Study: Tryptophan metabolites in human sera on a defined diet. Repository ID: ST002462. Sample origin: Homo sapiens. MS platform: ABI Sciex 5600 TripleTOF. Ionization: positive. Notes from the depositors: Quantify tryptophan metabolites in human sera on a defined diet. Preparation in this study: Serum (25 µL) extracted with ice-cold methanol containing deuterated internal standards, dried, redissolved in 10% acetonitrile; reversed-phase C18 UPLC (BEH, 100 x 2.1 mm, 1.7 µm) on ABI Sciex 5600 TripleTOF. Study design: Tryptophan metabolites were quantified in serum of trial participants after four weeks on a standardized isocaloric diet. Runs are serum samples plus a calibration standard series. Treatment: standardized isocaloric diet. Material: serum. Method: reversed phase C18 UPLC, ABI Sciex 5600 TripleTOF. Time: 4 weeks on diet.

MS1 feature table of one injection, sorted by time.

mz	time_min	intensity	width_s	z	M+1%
119.095	11.81	1.6e2	21	-	-
138.992	11.81	1.6e2	44	-	-
274.120	11.85	3.7e2	16	-	-
372.231	11.85	3.3e2	16	-	-
381.361	11.85	2.7e2	14	-	-
234.118	11.85	2.0e2	37	-	-
253.209	11.88	4.3e2	16	-	-
139.125	11.88	4.2e2	11	-	-
433.344	11.88	2.5e2	18	-	-
321.207	11.88	1.9e2	44	-	-
219.161	11.88	1.1e2	23	-	-
384.255	11.92	3.3e2	25	-	-
365.238	11.96	7.0e2	12	-	-
121.112	11.96	3.5e2	16	-	-
316.256	11.96	2.6e2	16	-	-
463.328	11.96	2.5e2	16	-	-
444.339	11.96	2.2e2	11	-	-
418.294	11.96	2.1e2	18	-	-
240.224	11.96	1.7e2	18	-	-
265.172	11.96	1.5e2	25	-	-
455.831	11.96	1.2e2	16	-	-
353.357	11.96	8.3e1	18	-	-
299.174	12.04	8.3e2	14	-	-
291.239	12.04	7.9e2	18	-	-
383.288	12.04	6.5e2	14	-	-
313.285	12.04	6.2e2	9	-	-
338.235	12.04	4.5e2	14	-	-
450.323	12.04	3.7e2	23	-	-
486.216	12.04	2.8e2	14	-	-
471.260	12.04	2.2e2	14	-	-
355.151	12.04	2.0e2	25	-	-
301.154	12.04	1.4e2	16	-	-
337.202	12.04	1.4e2	28	-	-
323.182	12.04	1.1e2	28	-	-
265.136	12.04	1.0e2	16	-	-
207.160	12.04	8.3e1	21	-	-
354.297	12.08	5.8e2	14	-	-
225.174	12.08	5.1e2	11	-	-
395.301	12.08	3.5e2	12	-	-
475.259	12.08	3.3e2	21	-	-
325.201	12.11	6.9e2	7	-	-
121.112	12.11	6.8e2	21	-	-
312.223	12.11	5.1e2	21	-	-
459.315	12.11	4.6e2	16	-	-
423.288	12.11	4.2e2	7	-	-
149.109	12.11	3.1e2	30	-	-
349.231	12.11	3.1e2	14	-	-
167.123	12.11	3.0e2	39	-	-
421.357	12.11	1.4e2	18	-	-
328.286	12.11	1.3e2	25	-	-
341.235	12.11	1.2e2	28	-	-
463.286	12.11	9.8e1	21	-	-
335.277	12.15	7.3e2	34	-	-
275.217	12.15	5.3e2	14	-	-
315.170	12.15	4.3e2	11	-	-
261.176	12.15	4.2e2	14	-	-
439.280	12.15	1.4e2	23	-	-
274.306	12.15	7.6e1	18	-	-
375.283	12.19	5.9e2	23	-	-
415.320	12.19	4.9e2	9	-	-
281.254	12.19	3.7e2	11	-	-
397.235	12.19	3.3e2	16	-	-
348.257	12.19	3.0e2	18	-	-
367.255	12.19	2.8e2	30	-	-
260.198	12.19	2.2e2	9	-	-
439.286	12.19	2.0e2	23	-	-
336.169	12.19	1.5e2	55	-	-
281.204	12.23	8.1e2	9	-	-
445.325	12.23	6.3e2	21	-	-
191.127	12.23	6.1e2	14	-	-
177.073	12.23	5.9e2	7	-	-
255.188	12.23	3.6e2	28	-	-
241.207	12.23	3.1e2	28	-	-
267.187	12.23	2.1e2	14	-	-
241.136	12.23	2.0e2	32	-	-
411.289	12.23	1.7e2	18	-	-
351.220	12.23	1.6e2	23	-	-
271.294	12.23	1.2e2	14	-	-
297.203	12.27	7.0e2	18	-	-
374.316	12.27	6.7e2	9	-	-
381.331	12.27	6.4e2	14	-	-
396.290	12.27	5.9e2	12	-	-
467.283	12.27	4.4e2	14	-	-
388.304	12.27	3.9e2	9	-	-
251.194	12.27	3.8e2	16	-	-
398.361	12.27	3.5e2	16	-	-
371.358	12.27	3.2e2	55	-	-
374.274	12.27	2.5e2	14	-	-
469.334	12.27	2.3e2	16	-	-
237.134	12.27	1.2e2	28	-	-
274.124	12.27	1.1e2	14	-	-
194.138	12.31	2.1e2	97	-	-
199.115	12.31	1.9e2	14	-	-
323.220	12.34	8.4e2	21	-	-
392.336	12.34	6.8e2	9	-	-
442.391	12.34	4.7e2	16	-	-
261.167	12.34	3.5e2	25	-	-
313.180	12.34	3.0e2	74	-	-
301.181	12.34	2.8e2	18	-	-
239.190	12.34	2.7e2	28	-	-
